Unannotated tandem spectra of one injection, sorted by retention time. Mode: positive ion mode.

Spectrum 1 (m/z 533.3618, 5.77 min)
533.3676 (100);
531.3952 (13);
531.3569 (14);
530.7814 (9);
523.7712 (12);
457.2792 (11);
453.3019 (14);
435.2823 (10);
429.2868 (11);
279.1651 (9);
212.1138 (11);
168.1037 (9);
149.0615 (22);
121.0878 (9)

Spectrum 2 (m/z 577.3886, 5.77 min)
577.3886 (100);
575.2914 (12);
574.3414 (13);
545.3135 (10);
491.3066 (12);
459.2787 (10);
421.2336 (16);
350.2561 (10);
350.2002 (11);
335.2184 (14);
278.0781 (10);
250.1603 (10);
185.0920 (11);
97.0639 (12)

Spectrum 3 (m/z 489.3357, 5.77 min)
489.3413 (100);
468.3064 (15);
410.6858 (10);
299.0385 (10);
233.0756 (10);
225.0615 (10);
223.0969 (10);
209.1599 (10);
201.1225 (10);
191.0919 (10);
111.0660 (13);
95.0852 (10);
89.0610 (10);
83.0867 (11)

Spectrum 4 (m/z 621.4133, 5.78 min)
621.4208 (100);
619.7874 (14);
619.3703 (19);
618.3549 (15);
535.2882 (21);
331.9449 (14);
301.2880 (14);
271.0233 (14);
227.1817 (13);
227.1272 (13);
225.1182 (24);
219.1095 (16);
217.1670 (13);
207.1000 (14)

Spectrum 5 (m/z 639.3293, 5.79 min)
639.3333 (100);
637.6937 (10);
637.3799 (12);
637.3507 (13);
636.9999 (8);
636.3594 (12);
598.3792 (11);
496.3427 (9);
475.1880 (9);
451.2321 (25);
351.2295 (8);
239.1189 (8);
227.1257 (18);
225.0674 (13)

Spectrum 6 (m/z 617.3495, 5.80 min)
600.3493 (40);
599.3436 (41);
553.2979 (28);
429.2466 (100);
416.2275 (27);
415.2299 (59);
397.2221 (27);
228.1251 (39);
227.1283 (63);
213.1243 (33);
203.1298 (25);
173.1160 (21);
171.1006 (56);
101.0742 (23)

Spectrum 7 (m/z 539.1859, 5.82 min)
539.1882 (100);
537.3965 (24);
537.3483 (22);
537.2888 (33);
536.8898 (64);
536.3845 (89);
535.8837 (43);
525.9897 (20);
434.6810 (19);
424.2563 (40);
422.8996 (21);
415.0447 (23);
326.7198 (25);
227.1332 (36)

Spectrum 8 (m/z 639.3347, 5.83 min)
639.3398 (100);
637.3629 (53);
635.9664 (19);
630.3290 (20);
619.4194 (25);
528.3536 (21);
453.8330 (20);
402.1394 (21);
337.1215 (19);
257.0777 (18);
241.1748 (21);
179.1395 (20);
139.1105 (19);
99.0802 (19)

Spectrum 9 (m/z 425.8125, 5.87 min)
425.8130 (100);
423.2347 (12);
423.1978 (24);
415.3318 (12);
410.2743 (12);
407.1703 (13);
405.1607 (13);
400.1683 (12);
379.2514 (12);
348.2316 (12);
282.3155 (15);
190.1411 (12);
109.0645 (13);
89.0591 (12)

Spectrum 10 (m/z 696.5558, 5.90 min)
696.5620 (100);
694.3399 (5);
693.3682 (5);
604.0087 (4);
554.7916 (3);
472.3089 (4);
327.0501 (3);
322.2168 (4);
300.3172 (3);
282.3120 (8);
278.1973 (5);
133.0794 (4);
132.0751 (3);
104.1037 (3)

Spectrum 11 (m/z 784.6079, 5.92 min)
784.6125 (100);
782.4406 (5);
781.4257 (10);
599.3931 (5);
474.2033 (5);
459.2418 (5);
442.3073 (4);
366.2409 (8);
323.2333 (6);
322.2222 (10);
283.3119 (6);
268.2960 (4);
237.1062 (4);
99.0404 (5)

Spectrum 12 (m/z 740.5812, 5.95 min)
740.5893 (100);
737.4381 (17);
701.4056 (9);
569.3117 (8);
523.6226 (8);
484.7664 (8);
395.1736 (8);
337.1914 (8);
323.2164 (8);
322.2219 (11);
282.3120 (7);
233.0794 (9);
195.1246 (8);
181.1256 (8)

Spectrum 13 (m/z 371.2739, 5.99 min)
371.2764 (100);
345.2058 (13);
342.2263 (14);
319.2998 (11);
313.1732 (11);
270.1456 (12);
268.2537 (13);
249.0687 (18);
233.2247 (12);
193.1263 (14);
187.0857 (12);
163.0785 (12);
111.0850 (12);
97.0704 (12)

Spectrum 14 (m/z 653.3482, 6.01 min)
653.3513 (100);
651.4281 (18);
651.3677 (31);
465.2437 (19);
437.2179 (15);
407.2227 (14);
361.2239 (15);
355.1747 (15);
349.2151 (18);
241.1559 (14);
227.1338 (14);
211.1029 (15);
209.1255 (14);
133.0635 (16)

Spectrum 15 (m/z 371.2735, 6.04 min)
371.2754 (100);
353.2463 (21);
348.9973 (31);
340.1807 (23);
337.2717 (22);
327.1798 (22);
273.2407 (23);
264.1561 (21);
207.1342 (20);
196.0820 (24);
183.1351 (20);
163.0776 (35);
110.0692 (23);
106.0502 (26)

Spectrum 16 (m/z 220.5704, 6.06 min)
219.0136 (15);
218.0657 (11);
217.0933 (10);
215.0220 (46);
213.0804 (12);
209.0649 (18);
197.0116 (19);
196.9640 (14);
179.0010 (28);
163.0096 (22);
161.0930 (11);
160.9894 (25);
147.9801 (14);
105.0340 (100)

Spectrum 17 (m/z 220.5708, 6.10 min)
218.0700 (27);
216.0241 (17);
215.0201 (84);
211.0742 (24);
210.0599 (22);
209.0688 (16);
209.0450 (16);
202.0177 (20);
179.0003 (34);
173.0535 (16);
163.0758 (47);
162.9898 (16);
106.0391 (17);
105.0336 (100)

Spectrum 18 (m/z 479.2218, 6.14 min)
479.2261 (100);
477.3486 (5);
477.2845 (6);
476.8292 (5);
473.7268 (5);
407.2054 (5);
396.9403 (5);
349.1223 (5);
254.8917 (7);
251.0843 (6);
219.2028 (5);
174.0319 (5);
148.0846 (5);
141.0904 (6)

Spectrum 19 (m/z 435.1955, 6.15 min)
435.1998 (100);
421.2259 (6);
393.1665 (6);
364.1807 (5);
363.1805 (13);
335.2225 (4);
273.0535 (4);
225.1543 (5);
215.0272 (5);
207.1719 (5);
205.1931 (4);
183.1031 (5);
173.1372 (5);
117.0742 (4)

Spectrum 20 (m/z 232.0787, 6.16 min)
229.0377 (25);
218.0684 (21);
215.0204 (45);
209.0592 (27);
197.0119 (42);
195.9206 (29);
179.0060 (21);
169.0191 (25);
163.0749 (27);
162.9998 (20);
160.9898 (39);
111.1228 (31);
105.0713 (35);
105.0334 (100)

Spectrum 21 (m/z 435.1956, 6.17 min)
435.1989 (100);
433.3276 (2);
433.2900 (2);
433.2550 (2);
425.3223 (2);
419.1752 (3);
411.1792 (2);
365.1316 (2);
364.1829 (3);
363.1801 (11);
359.2504 (2);
333.1250 (2);
281.2184 (2);
245.2207 (2)

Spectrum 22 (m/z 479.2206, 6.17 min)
479.2245 (100);
477.2825 (20);
477.2347 (23);
476.8512 (45);
453.7597 (27);
447.3261 (21);
407.1991 (37);
387.2432 (30);
327.1654 (23);
293.2159 (20);
283.1184 (20);
251.1613 (20);
233.0703 (30);
177.1137 (22)

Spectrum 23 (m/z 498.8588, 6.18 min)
498.8589 (100);
497.3580 (40);
483.7652 (27);
471.7256 (26);
410.2821 (25);
386.7299 (25);
338.9147 (40);
263.0794 (24);
234.1682 (24);
226.1471 (30);
197.0746 (24);
185.1132 (26);
103.0781 (28);
87.0409 (34)

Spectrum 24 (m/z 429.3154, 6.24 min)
429.3197 (100);
427.3049 (10);
409.2473 (8);
407.2837 (8);
371.1440 (8);
335.1683 (8);
309.2077 (7);
249.1038 (9);
245.1311 (7);
239.1257 (8);
221.1949 (7);
197.1242 (7);
133.0905 (8);
97.0687 (7)

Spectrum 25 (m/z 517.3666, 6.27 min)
517.3741 (100);
515.3632 (10);
515.2984 (21);
503.3658 (9);
435.2463 (8);
371.2018 (9);
316.2016 (8);
291.0590 (7);
253.0547 (8);
245.1375 (8);
227.1223 (7);
197.1271 (7);
169.1205 (7);
99.0486 (8)

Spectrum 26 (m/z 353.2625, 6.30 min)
353.2654 (100);
351.1494 (24);
336.2858 (28);
321.2212 (21);
319.2824 (20);
305.2177 (19);
275.1639 (23);
245.1091 (18);
234.9862 (19);
229.1313 (26);
137.0978 (18);
123.0826 (22);
113.0626 (24);
89.0611 (19)

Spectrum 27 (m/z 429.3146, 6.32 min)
429.3191 (100);
427.3013 (10);
410.1575 (5);
367.1792 (4);
363.2364 (3);
355.1745 (3);
327.7099 (5);
293.1514 (3);
249.1818 (5);
209.0765 (4);
173.1240 (4);
123.1168 (3);
90.0636 (4);
86.9555 (4)

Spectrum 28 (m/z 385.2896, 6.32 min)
385.2936 (100);
383.2733 (11);
369.1624 (5);
368.8678 (6);
351.1476 (8);
341.2765 (8);
338.2188 (6);
326.1580 (7);
305.1512 (7);
250.1195 (6);
233.0727 (8);
174.9736 (5);
155.0866 (5);
125.0935 (6)

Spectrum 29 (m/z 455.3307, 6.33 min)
455.3351 (100);
453.2026 (6);
438.9597 (5);
438.2840 (5);
437.3338 (4);
345.2508 (5);
321.1784 (6);
281.2458 (5);
244.1684 (5);
205.0563 (5);
203.1075 (5);
149.1286 (4);
125.0981 (5);
99.0403 (5)

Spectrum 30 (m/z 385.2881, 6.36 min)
385.2903 (100);
383.2756 (12);
383.1909 (6);
360.3052 (7);
355.7270 (6);
354.1812 (6);
345.1065 (7);
334.2026 (7);
321.2141 (6);
295.1124 (6);
183.1842 (6);
169.1203 (6);
153.0722 (6);
111.1187 (7)

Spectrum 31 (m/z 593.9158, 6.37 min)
593.9210 (100);
535.4081 (17);
517.3773 (50);
506.3588 (18);
505.3599 (22);
468.2945 (16);
438.1298 (17);
394.2275 (17);
323.2625 (15);
313.6885 (16);
165.0813 (15);
133.0873 (24);
126.0779 (16);
89.0574 (16)

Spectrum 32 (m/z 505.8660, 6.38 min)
505.8704 (100);
503.1852 (11);
495.3935 (10);
490.8871 (11);
432.3578 (12);
429.3160 (23);
419.2452 (11);
310.3406 (13);
291.8535 (11);
251.1312 (10);
239.1526 (10);
181.0605 (10);
122.0671 (11);
89.0571 (18)

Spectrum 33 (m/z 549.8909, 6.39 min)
549.8953 (100);
547.3486 (42);
526.9798 (18);
505.8735 (21);
500.3614 (18);
489.3880 (19);
473.3498 (52);
468.3971 (18);
424.2570 (17);
415.2708 (17);
379.3015 (18);
185.1240 (17);
133.0898 (28);
89.0584 (24)

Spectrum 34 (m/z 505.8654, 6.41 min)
505.8696 (100);
503.3322 (24);
503.2898 (14);
502.8042 (12);
495.3788 (16);
494.8942 (16);
407.3215 (13);
368.2967 (12);
282.8497 (12);
233.0708 (12);
227.0639 (12);
187.0905 (13);
161.1155 (17);
113.0959 (15)

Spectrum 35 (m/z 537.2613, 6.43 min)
537.2675 (100);
535.3575 (7);
535.3277 (14);
489.3130 (6);
474.3806 (7);
465.2448 (9);
393.2244 (7);
383.6851 (6);
327.2158 (6);
255.0883 (8);
144.0888 (7);
143.1032 (6);
141.1327 (6);
99.0839 (6)

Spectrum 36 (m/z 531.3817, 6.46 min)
531.3867 (100);
529.3552 (7);
528.8828 (6);
416.2806 (8);
373.1602 (8);
285.1464 (6);
280.2311 (6);
249.1976 (8);
189.0439 (8);
167.1086 (6);
157.1020 (6);
141.0762 (6);
109.0646 (8);
81.0733 (6)

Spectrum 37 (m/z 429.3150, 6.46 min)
429.3167 (100);
427.2883 (14);
409.3312 (12);
408.2039 (12);
371.1318 (12);
367.1373 (14);
353.1957 (13);
330.2855 (12);
324.3224 (22);
285.1632 (12);
161.1363 (15);
147.1144 (12);
145.0948 (13);
89.0573 (18)

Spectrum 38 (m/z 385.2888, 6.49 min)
385.2917 (100);
383.2489 (12);
370.9477 (12);
369.2275 (17);
361.7616 (13);
358.1797 (19);
350.1819 (14);
237.0419 (13);
227.1368 (12);
217.1026 (14);
213.1012 (14);
199.0269 (16);
197.1322 (15);
130.0508 (17)

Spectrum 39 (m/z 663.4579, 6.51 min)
663.4659 (100);
661.4529 (12);
661.3943 (6);
660.3828 (6);
625.4037 (5);
624.3383 (5);
543.3928 (6);
445.3414 (5);
365.1333 (6);
335.2081 (5);
309.1584 (6);
221.1178 (5);
205.1618 (6);
179.1341 (5)

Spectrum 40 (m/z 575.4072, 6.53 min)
575.4133 (100);
573.3911 (6);
476.7830 (3);
443.7495 (3);
436.2180 (3);
423.1571 (3);
359.2547 (3);
321.2351 (3);
266.1541 (3);
229.1311 (3);
222.1493 (3);
149.0650 (3);
141.0927 (3);
85.0662 (3)

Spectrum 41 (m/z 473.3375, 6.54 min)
471.2835 (100);
298.1371 (71);
288.1776 (67);
257.1029 (81);
231.1371 (73);
229.0497 (73);
213.7791 (69);
209.1543 (69);
134.0878 (69);
133.0843 (75);
113.0943 (67);
95.0892 (71);
89.0629 (77);
85.1029 (81)

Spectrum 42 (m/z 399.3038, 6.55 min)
399.3076 (100);
397.2888 (9);
393.2115 (6);
389.2057 (9);
371.1894 (7);
367.1679 (6);
334.2350 (6);
322.6788 (7);
309.1861 (6);
262.1117 (5);
253.0224 (5);
233.0697 (9);
227.0288 (6);
99.0424 (5)

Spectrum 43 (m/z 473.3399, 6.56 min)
473.3459 (100);
449.2368 (7);
409.2386 (8);
382.2243 (7);
359.1981 (7);
283.1624 (10);
235.1264 (7);
165.1399 (7);
161.0555 (7);
147.0806 (8);
133.0888 (10);
127.1488 (8);
86.1090 (9);
85.1011 (9)

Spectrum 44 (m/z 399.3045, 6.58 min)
399.3080 (100);
397.2934 (11);
366.2370 (5);
357.1474 (5);
355.1931 (5);
316.0590 (5);
301.2050 (6);
286.1491 (5);
224.0647 (5);
223.1624 (5);
166.1214 (5);
127.0746 (5);
124.1219 (5);
85.1042 (5)

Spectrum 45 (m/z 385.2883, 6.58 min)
385.2911 (100);
383.1784 (6);
370.1768 (6);
327.0900 (6);
305.2241 (8);
295.1870 (6);
292.2007 (6);
289.2728 (8);
279.2715 (6);
267.0904 (6);
245.0712 (6);
205.0645 (6);
133.0818 (7);
91.0756 (8)

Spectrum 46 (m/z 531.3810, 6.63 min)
531.3871 (100);
529.3691 (2);
529.3355 (2);
528.4244 (3);
522.3562 (2);
512.3295 (2);
489.2796 (2);
417.2835 (2);
403.2387 (2);
309.7508 (2);
299.9009 (2);
282.1451 (2);
227.2423 (2);
93.0286 (2)

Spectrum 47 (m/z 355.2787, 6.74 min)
355.2838 (100);
353.2669 (6);
353.1535 (7);
340.3539 (9);
335.2005 (8);
331.3142 (8);
323.2693 (9);
321.2459 (6);
293.1959 (7);
291.1913 (6);
246.1451 (10);
225.0437 (6);
189.0932 (6);
97.1019 (7)

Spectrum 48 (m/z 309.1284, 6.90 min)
309.1309 (100);
307.2242 (17);
307.1486 (2);
306.3252 (2);
292.1162 (2);
291.2014 (2);
288.1644 (2);
287.8535 (2);
267.2634 (2);
243.2109 (2);
238.8792 (2);
221.0319 (2);
165.1265 (2);
97.1000 (2)

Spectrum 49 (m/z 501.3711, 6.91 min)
501.3769 (100);
499.3835 (11);
499.3042 (6);
473.3241 (5);
453.2948 (9);
421.3572 (6);
415.2653 (6);
363.3052 (7);
347.1664 (8);
271.2304 (5);
217.2261 (6);
133.1018 (6);
127.0704 (6);
100.0838 (5)

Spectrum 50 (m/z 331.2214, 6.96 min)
331.2232 (100);
313.0919 (8);
311.9828 (8);
287.1268 (7);
264.2375 (8);
221.2061 (7);
176.1529 (9);
173.1343 (8);
151.0948 (10);
149.0602 (7);
125.1045 (10);
120.9585 (7);
113.0581 (8);
89.0612 (9)

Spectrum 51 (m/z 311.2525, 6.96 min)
309.1281 (100);
278.2219 (34);
277.2146 (31);
236.1777 (19);
231.1792 (21);
220.8537 (19);
182.1259 (15);
179.1816 (17);
179.1432 (21);
145.1402 (18);
139.0712 (18);
125.0956 (15);
121.1011 (18);
111.1142 (18)

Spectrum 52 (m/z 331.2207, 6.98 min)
331.2217 (100);
329.2289 (7);
303.3167 (9);
299.6962 (10);
295.2654 (9);
238.1189 (9);
214.1720 (7);
165.0986 (7);
151.0959 (18);
149.0552 (9);
113.0686 (10);
105.0343 (11);
97.1056 (13);
95.0153 (10)

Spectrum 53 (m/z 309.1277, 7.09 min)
309.1306 (100);
307.2260 (4);
299.7734 (2);
291.1905 (4);
277.2184 (3);
261.2187 (3);
255.8820 (2);
245.1717 (3);
169.1205 (3);
147.1195 (2);
124.0802 (3);
108.0750 (2);
106.0741 (2);
93.0728 (3)

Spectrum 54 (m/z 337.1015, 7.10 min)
335.2526 (100);
321.3251 (17);
318.1842 (13);
266.0150 (13);
225.1488 (33);
223.1006 (13);
187.0018 (16);
184.1505 (22);
177.0878 (29);
175.1532 (19);
133.0891 (22)

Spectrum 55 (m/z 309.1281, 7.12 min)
309.1312 (100);
307.2494 (2);
307.2204 (8);
307.1656 (3);
293.2199 (3);
290.8920 (2);
288.9965 (3);
286.0620 (2);
279.2354 (4);
278.2213 (3);
277.2124 (3);
257.2244 (3);
227.1609 (3);
207.1031 (2)

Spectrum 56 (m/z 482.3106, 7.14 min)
482.3131 (100);
480.8092 (12);
480.3576 (17);
479.8465 (13);
479.3477 (13);
471.8220 (15);
438.0665 (11);
285.2740 (19);
283.1666 (11);
232.1296 (11);
197.2244 (13);
177.1130 (13);
89.0586 (19);
85.1003 (12)

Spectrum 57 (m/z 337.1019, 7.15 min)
337.1042 (100);
335.2565 (61);
327.1801 (11);
318.9831 (11);
292.8685 (14);
291.1533 (14);
289.2400 (11);
285.2169 (18);
278.2476 (11);
267.1230 (17);
185.0483 (14);
181.1572 (16);
116.9858 (15);
111.1143 (14)

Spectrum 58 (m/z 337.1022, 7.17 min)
337.1023 (100);
335.2527 (28);
335.1923 (17);
335.1588 (17);
313.1873 (8);
311.1870 (10);
279.1552 (12);
257.1379 (12);
253.2535 (13);
205.0988 (18);
189.1096 (12);
177.0025 (15);
111.1143 (13);
107.0833 (14)

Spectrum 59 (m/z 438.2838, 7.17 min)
438.2876 (100);
385.2552 (19);
276.1521 (25);
239.1553 (21);
221.1292 (23);
201.0237 (23);
177.1297 (30);
177.1085 (18);
173.0794 (18);
149.1259 (19);
147.1022 (20);
133.0791 (19);
117.0927 (19);
90.0655 (25)

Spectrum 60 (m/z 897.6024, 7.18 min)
897.6121 (100);
895.6104 (16);
895.1816 (16);
894.6269 (28);
893.6510 (17);
671.4357 (15);
661.3954 (15);
341.2985 (16);
295.2076 (23);
181.0848 (21);
167.1064 (17);
165.0989 (17);
135.0811 (14);
127.0679 (18)

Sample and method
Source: Homo sapiens
MS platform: maXis
Study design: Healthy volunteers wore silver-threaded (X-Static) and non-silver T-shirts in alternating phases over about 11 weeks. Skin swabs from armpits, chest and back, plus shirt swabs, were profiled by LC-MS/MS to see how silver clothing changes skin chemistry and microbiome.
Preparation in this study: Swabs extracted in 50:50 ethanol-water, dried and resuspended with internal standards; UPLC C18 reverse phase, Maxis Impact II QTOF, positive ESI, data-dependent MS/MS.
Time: Week 4
Clinical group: healthy
Method: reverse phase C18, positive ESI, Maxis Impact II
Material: skin swab, lower back
Study: Lululemon clothes study
